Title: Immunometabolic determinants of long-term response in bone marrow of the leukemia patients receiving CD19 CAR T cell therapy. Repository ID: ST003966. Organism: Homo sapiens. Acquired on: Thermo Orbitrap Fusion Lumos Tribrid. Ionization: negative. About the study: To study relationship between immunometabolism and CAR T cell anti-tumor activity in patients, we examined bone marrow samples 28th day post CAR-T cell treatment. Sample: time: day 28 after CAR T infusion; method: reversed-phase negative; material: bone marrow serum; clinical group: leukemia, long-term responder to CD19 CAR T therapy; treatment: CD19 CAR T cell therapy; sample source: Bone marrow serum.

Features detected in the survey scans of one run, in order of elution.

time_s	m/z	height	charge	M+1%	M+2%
364	158.0823	4.4e5	-	-	-
368	470.0877	5.5e5	1	21	-
368	285.0615	2.2e5	-	-	-
369	142.0663	5.6e5	-	-	-
369	186.0561	4.0e5	-	-	-
369	274.0391	4.0e5	-	-	-
369	138.0561	2.3e5	-	-	-
369	315.0965	2.0e5	-	-	-
370	298.0869	1.2e6	1	14	-
370	254.0606	1.1e6	1	11	-
370	328.1517	2.5e5	-	-	-
370	252.0879	2.5e5	-	-	-
372	144.0455	1.7e5	-	-	-
373	261.0074	5.5e5	-	-	-
374	246.9918	1.6e5	-	-	-
375	296.0712	2.3e5	-	-	-
375	299.1250	1.9e5	-	-	-
376	175.0612	2.0e5	-	-	-
376	146.9386	4.4e5	-	-	-
376	396.1134	4.2e5	1	18	32
376	360.1367	1.9e5	-	-	-
379	1204.5597	3.9e5	1	58	-
380	612.7681	5.6e5	2	57	-
380	632.7413	2.0e5	-	-	-
380	305.0339	7.5e5	-	-	-
380	1018.4967	6.4e5	1	50	17
380	630.2883	6.3e5	2	64	-
380	684.7949	2.2e5	2	79	-
380	498.2572	2.1e5	-	-	-
380	261.1244	2.0e5	-	-	-
381	165.0194	8.2e5	1	10	-
381	227.9973	4.0e5	-	-	-
381	777.8265	3.5e5	2	83	-
382	171.0123	7.4e5	1	7	-
382	159.0664	5.7e5	1	8	-
382	1009.9925	3.1e5	2	105	-
382	188.0929	3.0e5	-	-	-
382	363.1200	5.2e5	-	-	-
382	332.1254	4.7e5	-	-	-
383	134.0611	9.0e5	-	-	-
383	246.0384	6.6e5	1	15	-
383	330.0961	6.2e5	-	-	-
383	331.9893	3.9e5	-	-	-
383	285.9836	2.5e5	-	-	-
383	236.0096	1.9e5	-	-	-
383	277.9758	1.7e5	-	-	-
383	322.9736	1.7e5	-	-	-
384	282.9938	1.2e6	1	9	7
384	281.1006	7.7e5	1	12	-
384	319.9838	7.7e5	1	10	-
384	369.0827	7.0e5	-	-	-
384	197.8080	5.7e5	-	-	-
384	195.8110	4.4e5	-	-	-
384	259.0136	3.6e5	-	-	-
384	199.8050	2.8e5	-	-	-
384	187.0144	2.6e5	-	-	-
384	274.9859	2.4e5	-	-	-
384	289.8974	1.9e5	-	-	-
384	299.9264	1.9e5	-	-	-
384	265.0307	1.9e5	-	-	-
384	291.8945	1.8e5	-	-	-
384	1075.5178	1.8e5	-	-	-
384	367.0515	1.6e5	-	-	-
384	762.2813	4.6e5	2	85	-
384	758.2755	3.5e5	2	61	-
384	753.2992	2.3e5	-	-	-
384	757.7734	2.2e5	-	-	-
384	309.9552	2.2e5	-	-	-
384	424.0945	2.0e5	-	-	-
384	257.9837	1.9e5	-	-	-
386	331.0914	5.8e5	-	-	-
386	131.0713	3.6e5	-	-	-
386	145.0619	5.8e5	-	-	-
386	417.0424	2.0e5	-	-	-
386	300.0187	1.7e5	-	-	-
387	361.0104	1.1e6	-	-	-
387	300.0404	5.9e5	-	-	-
387	974.9678	4.1e5	2	107	-
387	449.1052	3.8e5	-	-	-
387	363.1539	3.7e5	-	-	-
387	316.0127	3.5e5	-	-	-
387	390.9354	2.9e5	-	-	-
387	330.9241	2.8e5	-	-	-
387	332.9211	2.7e5	-	-	-
387	306.0575	2.4e5	-	-	-
387	228.0409	2.2e5	-	-	-
387	333.0159	2.1e5	-	-	-
387	910.9476	1.9e5	-	-	-
387	392.0082	1.9e5	-	-	-
387	410.9931	1.8e5	-	-	-
387	322.0254	1.8e5	-	-	-
387	374.0029	1.7e5	-	-	-
387	323.0248	1.7e5	-	-	-
388	422.1375	2.9e5	-	-	-
389	379.0341	8.4e5	1	16	-
389	261.0074	2.4e5	-	-	-
389	352.8538	1.8e5	-	-	-
390	747.3689	8.0e5	1	36	-
390	713.7872	2.5e5	2	76	-
390	817.8097	8.6e5	2	80	-
390	833.2749	3.3e5	2	89	-
390	837.7827	2.5e5	2	90	-
390	178.2953	2.0e5	-	-	-
390	414.0981	1.8e5	-	-	-
390	828.7999	1.8e5	2	77	-
392	793.2819	1.6e5	2	53	-
393	782.2910	6.1e5	2	81	-
393	241.1194	4.3e5	-	-	-
393	802.2647	2.1e5	2	65	-
393	218.9969	6.0e5	-	-	-
393	277.1556	4.5e5	-	-	-
393	334.9114	2.0e5	-	-	-
394	496.0646	2.2e5	-	-	-
394	258.9918	1.0e6	1	9	-
394	768.8214	3.7e5	2	77	-
394	1075.5273	1.9e5	-	-	-
395	376.1515	1.9e5	-	-	-
396	273.0074	5.2e5	-	-	-
396	215.0924	5.0e5	1	13	-
396	801.8386	2.8e5	2	84	-
396	731.8105	2.2e5	2	55	-
396	555.1939	6.2e5	2	55	-
396	575.1672	4.1e5	2	61	-
396	1111.3953	2.5e5	-	-	-
396	570.6592	2.3e5	2	81	-
397	187.0144	3.6e5	-	-	-
397	273.9781	2.6e5	-	-	-
397	265.0307	2.3e5	-	-	-
397	319.9838	8.5e5	1	11	-
397	259.0135	5.4e5	1	10	8
397	274.9859	3.0e5	-	-	-
397	236.9884	2.4e5	-	-	-
397	343.0712	2.4e5	-	-	-
397	367.0515	2.2e5	-	-	-
397	299.9264	2.0e5	-	-	-
397	349.9086	1.9e5	-	-	-
397	404.0416	1.9e5	-	-	-
397	254.9285	1.6e5	-	-	-
398	424.0437	3.1e5	-	-	-
398	523.0602	2.9e5	-	-	-
398	198.0231	2.8e5	-	-	-
398	373.0461	1.9e5	-	-	-
398	162.9825	2.7e5	-	-	-
398	364.0474	2.4e5	-	-	-
399	299.0774	4.0e5	1	19	-
399	446.9943	2.3e5	-	-	-
399	365.9406	1.8e5	-	-	-
399	176.0717	1.6e5	-	-	-
400	279.9897	4.1e5	-	-	-
400	131.0713	1.1e6	-	-	-
400	379.1275	6.5e5	-	-	-
400	419.0734	3.1e5	-	-	-
400	456.0630	2.7e5	-	-	-
401	688.7855	9.2e5	2	64	-
402	523.7261	9.4e5	2	65	-
402	1048.4595	6.9e5	1	50	-
402	186.1136	5.4e5	-	-	-
402	245.0126	3.9e5	-	-	-
402	552.2370	3.9e5	2	62	-
402	359.1249	2.3e5	-	-	-
402	172.0980	1.8e5	-	-	-
403	151.0401	2.6e5	-	-	-
403	201.1132	2.3e5	-	-	-
403	578.2470	1.8e5	-	-	-
404	209.0455	1.1e6	-	-	-
404	282.9912	5.8e5	-	-	-
404	280.9929	5.1e5	-	-	-
404	279.0985	2.4e5	-	-	-
404	350.1512	2.1e5	-	-	-
404	274.1118	1.7e5	-	-	-
405	680.2249	1.9e5	-	-	-
405	862.3955	6.5e5	1	48	-
405	664.2581	6.2e5	2	70	-
407	919.4169	4.4e5	1	43	-
407	233.9308	2.2e5	-	-	-
408	275.1036	3.5e5	-	-	-
408	456.2009	1.6e5	-	-	-
408	470.0877	8.9e5	1	20	-
408	969.3594	5.2e5	1	46	13
408	484.1766	1.9e5	-	-	-
409	172.0980	3.5e5	-	-	-
409	613.2377	1.9e5	2	75	-
409	392.1829	1.8e5	-	-	-
410	740.2899	3.1e5	-	-	-
411	283.0822	7.0e5	-	-	-
411	195.0640	1.7e5	-	-	-
412	598.2525	6.3e5	1	32	-
413	759.3686	3.2e5	1	43	-
413	193.0700	1.7e5	-	-	-
414	728.7687	1.2e6	2	70	-
414	855.3169	3.5e5	-	-	-
414	233.0126	2.7e5	-	-	-
414	164.9273	1.9e5	-	-	-
415	534.2027	2.2e5	-	-	-
416	165.0557	1.2e6	1	9	-
416	202.1084	3.3e5	1	17	-
416	233.0432	1.8e5	-	-	-
416	313.0931	1.7e5	-	-	-
416	287.0231	3.7e5	-	-	-
416	381.0765	2.9e5	-	-	-
